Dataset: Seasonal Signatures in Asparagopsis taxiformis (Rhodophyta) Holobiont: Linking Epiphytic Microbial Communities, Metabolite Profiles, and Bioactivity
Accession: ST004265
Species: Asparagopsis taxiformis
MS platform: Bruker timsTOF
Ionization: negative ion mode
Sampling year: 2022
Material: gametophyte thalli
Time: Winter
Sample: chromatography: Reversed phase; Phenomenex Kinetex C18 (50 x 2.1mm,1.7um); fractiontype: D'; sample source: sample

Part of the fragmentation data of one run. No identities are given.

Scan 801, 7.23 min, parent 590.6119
LARGE, > 10 %: 126.905 / 244.785 / 271.923 / 276.799 / 310.859 / 372.751 / 430.746

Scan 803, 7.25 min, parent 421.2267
LARGE, > 10 %: 126.904 / 183.177 / 286.740 / 421.229

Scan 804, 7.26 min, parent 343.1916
LARGE, > 10 %: 343.191

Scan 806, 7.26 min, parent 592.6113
LARGE, > 10 %: 126.905 / 136.877 / 290.832 / 294.847 / 312.858 / 494.082

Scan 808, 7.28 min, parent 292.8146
LARGE, > 10 %: 221.156

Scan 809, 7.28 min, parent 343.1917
LARGE, > 10 %: 343.191

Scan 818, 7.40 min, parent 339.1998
LARGE, > 10 %: 339.199

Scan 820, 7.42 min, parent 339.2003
LARGE, > 10 %: 126.905 / 339.199

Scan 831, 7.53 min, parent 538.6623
LARGE, > 10 %: 126.905

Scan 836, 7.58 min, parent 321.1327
LARGE, > 10 %: 112.987

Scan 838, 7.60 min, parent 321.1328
LARGE, > 10 %: 112.986 / 207.140

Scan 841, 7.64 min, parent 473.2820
LARGE, > 10 %: 346.843 / 473.282

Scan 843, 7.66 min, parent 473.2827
LARGE, > 10 %: 346.844 / 473.283

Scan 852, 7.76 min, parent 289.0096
LARGE, > 10 %: 102.478 / 126.905 / 227.200 / 289.010

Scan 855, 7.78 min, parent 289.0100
LARGE, > 10 %: 126.905 / 289.007

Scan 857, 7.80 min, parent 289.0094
LARGE, > 10 %: 126.904 / 194.122 / 289.011

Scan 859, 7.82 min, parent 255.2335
LARGE, > 10 %: 255.221 / 255.234

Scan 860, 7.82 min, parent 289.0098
LARGE, > 10 %: 126.905 / 289.011

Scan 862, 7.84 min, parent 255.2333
LARGE, > 10 %: 255.233

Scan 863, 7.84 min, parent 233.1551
LARGE, > 10 %: 233.156

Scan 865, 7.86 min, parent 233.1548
SMALL, ≤ 10 %: 218.132 | LARGE, > 10 %: 233.155

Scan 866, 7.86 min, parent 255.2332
SMALL, ≤ 10 %: 103.599 | LARGE, > 10 %: 255.234

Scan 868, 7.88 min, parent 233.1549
LARGE, > 10 %: 233.155

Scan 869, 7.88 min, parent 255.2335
SMALL, ≤ 10 %: 183.136 | LARGE, > 10 %: 255.233

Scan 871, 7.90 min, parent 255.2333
LARGE, > 10 %: 255.233

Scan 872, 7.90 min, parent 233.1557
LARGE, > 10 %: 233.156

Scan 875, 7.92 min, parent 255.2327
LARGE, > 10 %: 162.061 / 255.231

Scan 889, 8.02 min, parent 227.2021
LARGE, > 10 %: 188.938 / 227.201

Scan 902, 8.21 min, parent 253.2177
LARGE, > 10 %: 253.218

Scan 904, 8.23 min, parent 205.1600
LARGE, > 10 %: 205.160

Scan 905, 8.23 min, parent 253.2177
LARGE, > 10 %: 253.218

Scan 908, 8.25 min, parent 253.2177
LARGE, > 10 %: 253.217

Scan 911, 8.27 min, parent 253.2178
LARGE, > 10 %: 253.219

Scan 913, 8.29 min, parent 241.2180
LARGE, > 10 %: 241.218

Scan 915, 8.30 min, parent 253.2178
SMALL, ≤ 10 %: 235.205 | LARGE, > 10 %: 253.218

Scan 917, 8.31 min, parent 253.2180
LARGE, > 10 %: 253.217

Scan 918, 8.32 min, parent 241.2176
LARGE, > 10 %: 241.219

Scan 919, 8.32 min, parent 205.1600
SMALL, ≤ 10 %: 189.130 | LARGE, > 10 %: 205.160

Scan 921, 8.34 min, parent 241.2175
LARGE, > 10 %: 241.218

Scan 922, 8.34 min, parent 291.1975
LARGE, > 10 %: 291.196 / 291.231

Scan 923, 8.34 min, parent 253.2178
SMALL, ≤ 10 %: 235.207 | LARGE, > 10 %: 253.217

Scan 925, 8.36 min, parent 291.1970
LARGE, > 10 %: 291.197

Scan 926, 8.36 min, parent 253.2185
LARGE, > 10 %: 253.218

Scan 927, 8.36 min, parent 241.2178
LARGE, > 10 %: 241.219

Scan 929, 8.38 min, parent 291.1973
LARGE, > 10 %: 291.195

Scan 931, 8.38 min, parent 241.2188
LARGE, > 10 %: 241.217

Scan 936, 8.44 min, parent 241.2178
LARGE, > 10 %: 241.218

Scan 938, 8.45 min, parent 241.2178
SMALL, ≤ 10 %: 222.072 | LARGE, > 10 %: 241.218

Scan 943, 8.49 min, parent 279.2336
LARGE, > 10 %: 279.233

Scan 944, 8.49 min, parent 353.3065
LARGE, > 10 %: 335.298 / 353.308

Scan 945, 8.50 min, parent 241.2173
SMALL, ≤ 10 %: 101.687 | LARGE, > 10 %: 241.218

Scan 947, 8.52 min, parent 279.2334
LARGE, > 10 %: 279.234

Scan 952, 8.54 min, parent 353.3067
LARGE, > 10 %: 353.308

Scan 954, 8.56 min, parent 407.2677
LARGE, > 10 %: 152.970 / 388.191 / 389.257 / 390.250 / 407.266

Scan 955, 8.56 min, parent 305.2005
LARGE, > 10 %: 219.088 / 220.088 / 289.164

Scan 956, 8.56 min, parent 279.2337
LARGE, > 10 %: 279.233

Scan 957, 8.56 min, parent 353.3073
LARGE, > 10 %: 335.293 / 353.307

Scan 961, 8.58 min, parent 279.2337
LARGE, > 10 %: 145.532 / 279.232

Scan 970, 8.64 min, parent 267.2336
LARGE, > 10 %: 206.166 / 267.235

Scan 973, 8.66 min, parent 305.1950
LARGE, > 10 %: 219.088 / 220.090 / 289.165 / 305.195

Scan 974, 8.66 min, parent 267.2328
LARGE, > 10 %: 206.162 / 267.233

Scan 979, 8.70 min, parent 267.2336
LARGE, > 10 %: 267.234

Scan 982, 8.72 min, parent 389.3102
LARGE, > 10 %: 329.289

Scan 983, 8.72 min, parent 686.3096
LARGE, > 10 %: 126.905 / 312.293

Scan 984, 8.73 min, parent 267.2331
LARGE, > 10 %: 267.236

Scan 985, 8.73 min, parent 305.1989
LARGE, > 10 %: 219.088 / 220.088 / 289.167 / 290.166 / 305.198

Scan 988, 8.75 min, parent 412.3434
LARGE, > 10 %: 334.298

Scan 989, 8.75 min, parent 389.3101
LARGE, > 10 %: 329.290

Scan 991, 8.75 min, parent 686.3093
LARGE, > 10 %: 126.905

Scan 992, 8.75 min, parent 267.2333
SMALL, ≤ 10 %: 210.975 | LARGE, > 10 %: 267.232

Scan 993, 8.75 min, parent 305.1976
LARGE, > 10 %: 163.082 / 219.089 / 220.094 / 273.139 / 289.165 / 290.165 / 305.198

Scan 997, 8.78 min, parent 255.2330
LARGE, > 10 %: 255.233

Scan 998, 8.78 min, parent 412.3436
LARGE, > 10 %: 329.290

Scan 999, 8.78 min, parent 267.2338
LARGE, > 10 %: 267.234

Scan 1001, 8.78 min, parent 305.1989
LARGE, > 10 %: 219.088 / 220.092 / 289.168 / 290.168 / 305.201

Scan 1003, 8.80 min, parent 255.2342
LARGE, > 10 %: 116.930 / 255.234

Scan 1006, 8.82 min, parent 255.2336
LARGE, > 10 %: 255.235

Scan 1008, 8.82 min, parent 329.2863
SMALL, ≤ 10 %: 311.275 / 313.260 | LARGE, > 10 %: 329.289

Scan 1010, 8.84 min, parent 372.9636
LARGE, > 10 %: 372.965

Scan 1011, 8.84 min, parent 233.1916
LARGE, > 10 %: 233.151 / 233.192

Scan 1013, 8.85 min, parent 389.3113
LARGE, > 10 %: 329.286

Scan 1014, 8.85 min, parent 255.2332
LARGE, > 10 %: 255.233

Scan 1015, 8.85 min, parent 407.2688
SMALL, ≤ 10 %: 391.267 | LARGE, > 10 %: 389.255 / 390.258 / 407.266

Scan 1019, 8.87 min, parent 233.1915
LARGE, > 10 %: 233.189

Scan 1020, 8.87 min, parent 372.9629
LARGE, > 10 %: 373.063

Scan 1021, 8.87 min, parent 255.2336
SMALL, ≤ 10 %: 202.316 | LARGE, > 10 %: 255.233

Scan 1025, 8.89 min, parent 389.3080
LARGE, > 10 %: 329.293

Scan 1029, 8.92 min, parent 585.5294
SMALL, ≤ 10 %: 126.906 / 257.239 | LARGE, > 10 %: 255.233 / 256.238

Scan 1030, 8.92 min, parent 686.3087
LARGE, > 10 %: 126.905 / 236.786 / 641.569

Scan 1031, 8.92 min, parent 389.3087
LARGE, > 10 %: 329.286

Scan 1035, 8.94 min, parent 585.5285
LARGE, > 10 %: 255.233 / 256.237
